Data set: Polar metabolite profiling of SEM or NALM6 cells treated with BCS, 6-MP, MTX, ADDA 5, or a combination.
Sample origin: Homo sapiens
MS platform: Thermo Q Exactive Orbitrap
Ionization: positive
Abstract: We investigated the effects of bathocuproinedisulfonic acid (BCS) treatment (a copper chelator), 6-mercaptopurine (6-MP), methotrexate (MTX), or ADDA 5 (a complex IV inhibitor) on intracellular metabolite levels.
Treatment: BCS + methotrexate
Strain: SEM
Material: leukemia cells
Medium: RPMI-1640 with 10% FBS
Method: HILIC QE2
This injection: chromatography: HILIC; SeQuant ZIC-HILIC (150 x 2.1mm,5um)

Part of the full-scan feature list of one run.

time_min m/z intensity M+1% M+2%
4.24 144.079 1.7e5 - -
4.24 314.098 1.6e5 - -
4.27 445.945 9.7e5 - -
4.27 137.071 9.7e5 - -
4.27 449.968 7.1e5 - -
4.27 164.055 6.8e5 - -
4.27 303.071 4.0e5 - -
4.27 418.007 1.8e5 - -
4.27 164.143 1.6e5 - -
4.27 138.079 1.3e5 - -
4.27 270.061 1.3e5 - -
4.29 841.948 1.3e6 35 26
4.29 112.039 4.4e5 - -
4.29 156.085 2.1e5 - -
4.29 193.061 1.7e5 - -
4.32 74.060 1.2e6 - -
4.32 117.085 1.1e6 - -
4.32 266.066 2.7e5 - -
4.32 137.035 2.3e5 - -
4.32 127.032 2.3e5 - -
4.32 501.135 1.4e5 - -
4.34 276.071 9.6e5 - -
4.34 148.060 8.2e5 - -
4.34 217.082 8.0e5 - -
4.34 258.061 5.8e5 - -
4.34 385.069 3.9e5 - -
4.34 502.004 2.0e5 - -
4.34 170.045 1.2e5 - -
4.34 386.119 1.1e5 - -
4.36 187.071 5.6e5 - -
4.36 268.093 5.4e5 - -
4.36 367.059 3.4e5 - -
4.36 167.045 3.2e5 - -
4.36 283.038 1.3e5 - -
4.36 256.968 1.1e5 - -
4.36 170.069 1.1e5 - -
4.39 199.071 6.6e5 - -
4.39 257.095 5.1e5 - -
4.39 254.066 1.7e5 - -
4.39 157.069 1.5e5 - -
4.39 664.457 1.3e5 - -
4.41 133.076 1.3e6 - -
4.41 137.071 1.3e6 - -
4.41 257.091 1.1e6 11 -
4.41 121.076 1.1e6 - -
4.41 327.118 8.9e5 - -
4.41 348.064 8.4e5 - -
4.41 124.087 8.2e5 - -
4.41 136.087 7.3e5 - -
4.41 366.075 6.8e5 - -
4.41 808.584 6.5e5 - -
4.41 155.045 6.1e5 - -
4.41 101.071 5.7e5 - -
4.41 474.009 5.6e5 - -
4.41 758.567 5.5e5 49 -
4.41 782.567 5.5e5 - -
4.41 733.557 5.3e5 - -
4.41 355.113 4.9e5 - -
4.41 152.082 4.2e5 - -
4.41 164.082 3.7e5 - -
4.41 380.167 3.1e5 - -
4.41 202.108 3.0e5 - -
4.41 449.981 3.0e5 - -
4.41 286.139 2.8e5 - -
4.41 208.108 2.8e5 - -
4.41 398.977 2.7e5 - -
4.41 201.051 2.4e5 - -
4.41 195.123 2.1e5 - -
4.41 704.576 1.9e5 - -
4.41 233.113 1.9e5 - -
4.41 191.066 1.7e5 - -
4.41 256.129 1.7e5 - -
4.41 281.140 1.7e5 - -
4.41 210.087 1.6e5 - -
4.41 267.061 1.6e5 - -
4.41 352.114 1.6e5 - -
4.41 194.045 1.6e5 - -
4.41 324.119 1.5e5 - -
4.41 200.103 1.5e5 - -
4.41 753.560 1.5e5 - -
4.41 72.044 1.5e5 - -
4.41 396.960 1.5e5 - -
4.41 358.368 1.4e5 - -
4.44 286.092 4.9e5 - -
4.44 252.098 4.4e5 - -
4.44 350.157 1.7e5 - -
4.44 536.166 1.5e5 - -
4.44 178.050 1.5e5 - -
4.46 355.004 2.2e5 - -
4.46 366.114 2.0e5 - -
4.46 90.108 1.8e5 - -
4.49 331.077 2.2e5 - -
4.49 281.099 1.9e5 - -
4.49 298.111 1.2e5 - -
4.49 223.071 1.2e5 - -
4.51 234.097 3.6e5 - -
4.51 342.129 1.1e5 - -
4.53 203.055 4.8e5 - -
4.53 129.066 3.6e5 - -
4.53 123.100 1.4e5 - -
4.53 720.587 1.3e5 - -
4.53 245.085 1.1e5 - -
4.56 259.092 5.7e5 - -
4.56 272.076 4.6e5 - -
4.56 168.089 3.2e5 - -
4.56 128.034 2.7e5 - -
4.56 257.054 2.4e5 - -
4.56 334.113 1.9e5 - -
4.56 143.154 1.6e5 - -
4.56 160.061 1.4e5 - -
4.56 197.045 1.4e5 - -
4.56 341.117 1.4e5 - -
4.56 244.064 1.4e5 - -
4.56 277.074 1.4e5 - -
4.56 147.055 1.1e5 - -
4.58 245.113 7.9e5 - -
4.58 113.023 1.6e5 - -
4.58 362.156 1.4e5 - -
4.58 444.125 1.4e5 - -
4.61 146.081 3.0e5 - -
4.61 417.996 2.7e5 - -
4.61 193.061 1.7e5 - -
4.61 277.199 1.3e5 - -
4.61 293.076 1.3e5 - -
4.61 207.076 1.2e5 - -
4.61 813.683 1.2e5 - -
4.61 290.240 1.1e5 - -
4.63 362.080 5.0e5 - -
4.63 241.155 4.6e5 - -
4.63 817.933 2.1e5 - -
4.63 328.122 1.7e5 - -
4.63 303.118 1.4e5 - -
4.63 152.082 1.1e5 - -
4.65 148.087 4.7e5 - -
4.65 146.118 2.3e5 - -
4.65 188.055 2.1e5 - -
4.65 403.005 1.7e5 - -
4.65 163.112 1.1e5 - -
4.68 278.087 1.2e6 - -
4.68 299.087 1.3e5 - -
4.68 191.082 1.2e5 - -
4.70 79.021 1.2e6 - -
4.70 158.045 7.4e5 - -
4.70 209.092 1.7e5 - -
4.70 271.045 1.6e5 - -
4.70 214.083 1.6e5 - -
4.70 249.108 1.5e5 - -
4.70 306.082 1.4e5 - -
4.70 284.294 1.1e5 - -
4.73 576.005 5.6e5 27 -
4.73 121.076 4.8e5 - -
4.73 390.103 1.5e5 - -
4.73 219.057 1.5e5 - -
4.73 199.984 1.4e5 - -
4.73 224.103 1.3e5 - -
4.75 414.029 5.3e5 - -
4.75 288.090 4.3e5 - -
4.75 245.096 1.9e5 - -
4.75 221.092 1.7e5 - -
4.75 191.164 1.4e5 - -
4.75 336.023 1.1e5 - -
4.77 180.066 1.4e6 - -
4.77 210.043 2.7e5 - -
4.77 198.076 2.3e5 - -
4.77 266.113 1.9e5 - -
4.77 398.118 1.2e5 - -
4.77 200.103 1.2e5 - -
4.80 348.995 2.1e5 - -
4.80 256.082 1.1e5 - -
4.82 212.103 7.1e5 - -
4.82 90.108 2.6e5 - -
4.85 274.092 2.0e5 - -
4.85 257.112 1.6e5 - -
4.85 357.092 1.5e5 - -
4.85 374.127 1.2e5 - -
4.87 140.071 3.6e5 - -
4.87 604.058 1.6e5 - -
4.87 128.107 1.6e5 - -
4.87 129.099 1.6e5 - -
4.87 199.117 1.5e5 - -
4.87 594.031 1.5e5 - -
4.87 256.129 1.3e5 - -
4.87 536.166 1.2e5 - -
4.89 184.061 1.3e6 - -
4.89 111.081 8.3e5 - -
4.89 83.060 7.3e5 - -
4.89 118.065 5.3e5 - -
4.89 187.181 4.5e5 - -
4.89 158.090 2.6e5 - -
4.89 103.054 2.3e5 - -
4.89 344.097 2.2e5 - -
4.89 149.060 2.2e5 - -
4.89 184.006 2.0e5 - -
4.89 328.113 1.3e5 - -
4.89 718.573 1.1e5 - -
4.89 215.139 1.1e5 - -
4.92 152.108 3.0e5 - -
4.92 114.073 1.1e5 - -
4.94 140.079 2.8e5 - -
4.94 545.036 2.5e5 - -
4.94 108.044 1.5e5 - -
4.94 178.118 1.4e5 - -
4.94 171.103 1.2e5 - -
4.94 572.085 1.2e5 - -
4.94 91.054 1.1e5 - -
4.97 244.081 8.8e5 11 -
4.97 131.049 1.9e5 - -
4.97 176.122 1.5e5 - -
4.97 127.098 1.3e5 - -
4.97 167.034 1.1e5 - -
4.97 386.119 1.1e5 - -
4.99 149.064 7.9e5 - -
4.99 124.085 5.3e5 - -
4.99 187.108 2.4e5 - -
4.99 125.098 1.6e5 - -
4.99 185.064 1.1e5 - -
5.01 150.055 8.8e5 - -
5.01 202.095 1.6e5 - -
5.01 362.108 1.4e5 - -
5.01 228.232 1.3e5 - -
5.04 185.056 3.9e5 - -
5.04 291.118 3.1e5 - -
5.04 122.060 3.0e5 - -
5.04 154.098 2.3e5 - -
5.04 129.110 1.8e5 - -
5.04 85.028 1.3e5 - -
5.04 546.029 1.1e5 - -
5.04 318.082 1.1e5 - -
5.06 273.119 1.1e6 12 -
5.06 330.082 1.1e5 - -
5.06 174.057 1.1e5 - -
5.09 544.033 8.8e5 - -
5.11 169.069 5.0e5 - -
5.11 173.038 4.7e5 - -
5.11 274.103 3.3e5 - -
5.11 103.039 1.8e5 - -
5.11 150.065 1.3e5 - -
5.14 221.121 2.5e5 - -
5.14 362.973 1.6e5 - -
5.14 338.097 1.5e5 - -
5.14 142.074 1.3e5 - -
5.14 664.457 1.2e5 - -
5.16 182.045 3.2e5 - -
5.18 86.096 5.2e5 - -
5.18 414.059 2.0e5 - -
5.18 142.063 1.5e5 - -
5.18 413.944 1.3e5 - -
5.18 193.061 1.1e5 - -
5.21 226.090 2.5e5 - -
5.21 175.096 1.6e5 - -
5.21 378.075 1.4e5 - -
5.21 869.942 1.1e5 - -
5.21 345.129 1.1e5 - -
5.23 243.061 1.0e6 - -
5.23 381.967 1.1e5 - -
5.26 89.997 1.1e6 - -
5.26 83.060 8.0e5 - -
5.26 113.035 1.7e5 - -
5.26 90.218 1.2e5 - -
5.28 137.071 9.8e5 - -
5.28 174.090 2.4e5 - -
5.28 336.092 1.6e5 - -
5.28 413.782 1.2e5 - -
5.28 327.008 1.1e5 - -
5.35 83.060 8.6e5 - -
5.35 154.061 1.8e5 - -
5.35 397.982 1.1e5 - -
5.35 664.456 1.1e5 - -
5.38 175.072 1.4e5 - -
5.38 200.176 1.2e5 - -
5.40 413.968 5.5e5 - -
5.40 89.995 3.8e5 - -
5.40 103.500 3.0e5 - -
5.40 414.979 1.9e5 - -
5.40 814.973 1.7e5 - -
5.40 89.071 1.4e5 - -
5.40 200.184 1.3e5 - -
5.40 227.078 1.2e5 - -
5.40 90.218 1.1e5 - -
5.40 281.140 1.1e5 - -
5.42 130.159 6.4e5 - -
5.42 170.045 1.4e5 - -
5.42 132.097 1.2e5 - -
5.45 188.056 8.8e5 - -
5.45 396.980 3.8e5 - -
5.45 413.960 2.9e5 - -
5.45 491.104 1.2e5 - -
5.50 104.071 1.2e6 - -
5.50 89.997 9.6e5 - -
5.50 680.478 1.3e5 - -
5.52 418.008 3.3e5 - -
5.52 810.009 2.4e5 - -
5.55 211.072 4.4e5 - -
5.55 328.102 1.1e5 - -
5.55 459.975 1.1e5 - -
5.57 275.123 5.0e5 - -
5.57 810.055 1.9e5 - -
5.57 581.009 1.5e5 - -
5.57 255.109 1.2e5 - -
5.59 414.043 4.3e5 - -
5.59 414.051 2.6e5 - -
5.59 286.139 2.3e5 - -
5.59 244.093 1.3e5 - -
5.59 318.082 1.3e5 - -
5.64 89.997 1.1e6 - -
5.64 813.975 6.2e5 - -
5.64 380.964 4.6e5 - -
5.64 90.219 1.2e5 - -
5.67 417.997 4.1e5 17 -
5.67 90.108 3.4e5 - -
5.67 163.072 1.3e5 - -
5.67 869.943 1.1e5 - -
5.69 164.056 1.3e5 - -
5.71 350.986 2.0e5 - -
5.71 256.263 1.7e5 - -
5.74 112.051 1.6e5 - -
5.74 459.975 1.2e5 - -
5.79 414.035 1.3e6 - -
5.79 217.118 2.4e5 - -
5.81 304.066 4.7e5 - -
5.81 398.977 4.7e5 - -
5.81 286.055 4.4e5 - -
5.81 309.126 4.4e5 - -
5.81 127.050 4.3e5 - -
5.81 240.050 2.7e5 - -
5.81 199.984 1.9e5 - -
5.81 160.043 1.7e5 - -
5.81 344.072 1.4e5 - -
5.81 226.132 1.4e5 - -
5.81 240.070 1.3e5 - -
5.81 193.061 1.1e5 - -
5.83 454.055 1.1e6 17 -
5.83 246.061 9.6e5 - -
5.83 269.077 8.7e5 - -
5.83 323.087 5.4e5 - -
5.83 176.092 4.8e5 - -
5.83 384.085 4.8e5 - -
5.83 112.039 4.1e5 - -
5.83 499.119 2.9e5 - -
5.83 303.044 2.6e5 - -
5.83 309.072 2.6e5 - -
5.83 345.086 2.5e5 - -
5.83 140.017 2.2e5 - -
5.83 341.117 2.0e5 - -
5.83 159.048 1.8e5 - -
5.83 309.108 1.4e5 - -
5.83 380.119 1.3e5 - -
5.83 277.075 1.3e5 - -
5.83 224.055 1.1e5 - -
5.83 257.096 1.1e5 - -
5.86 271.038 1.0e6 - -
5.86 343.113 9.7e5 21 -
5.86 413.082 7.9e5 28 -
5.86 140.034 4.2e5 - -
5.86 398.119 3.9e5 - -
5.86 338.098 3.7e5 - -
5.86 146.980 3.3e5 - -
5.86 371.108 2.9e5 - -
5.86 444.125 2.8e5 - -
5.86 316.066 2.6e5 - -
5.86 403.098 2.5e5 - -
5.86 268.093 1.9e5 - -
5.86 375.103 1.8e5 - -
5.86 395.072 1.6e5 - -
5.86 135.055 1.6e5 - -
5.86 423.151 1.5e5 - -
5.86 342.101 1.4e5 - -
5.86 228.050 1.3e5 - -
5.86 522.082 1.3e5 - -
5.86 353.006 1.2e5 - -
5.86 310.103 1.1e5 - -
5.88 144.982 1.1e6 - -
5.88 528.075 5.1e5 - -
5.88 526.022 3.8e5 - -
5.88 491.984 2.4e5 - -
5.88 697.019 2.3e5 - -
5.88 188.092 2.2e5 - -
5.88 620.063 2.2e5 - -
5.88 278.113 2.2e5 - -
5.88 302.989 2.1e5 - -
5.88 254.066 1.9e5 - -
5.88 535.092 1.9e5 - -
5.88 154.098 1.8e5 - -
5.88 362.127 1.6e5 - -
5.88 370.124 1.6e5 - -
5.88 223.071 1.5e5 - -
5.88 133.099 1.5e5 - -
5.88 384.103 1.4e5 - -
5.88 453.161 1.3e5 - -
5.88 420.049 1.2e5 - -
5.88 242.114 1.1e5 - -
5.88 380.985 1.1e5 - -
5.91 162.076 5.8e5 - -
5.91 440.056 4.9e5 - -
5.91 367.005 4.4e5 - -
5.91 329.061 4.4e5 - -
5.91 348.064 2.4e5 - -
5.91 246.080 2.0e5 - -
5.91 350.108 1.7e5 - -
5.91 165.996 1.4e5 - -
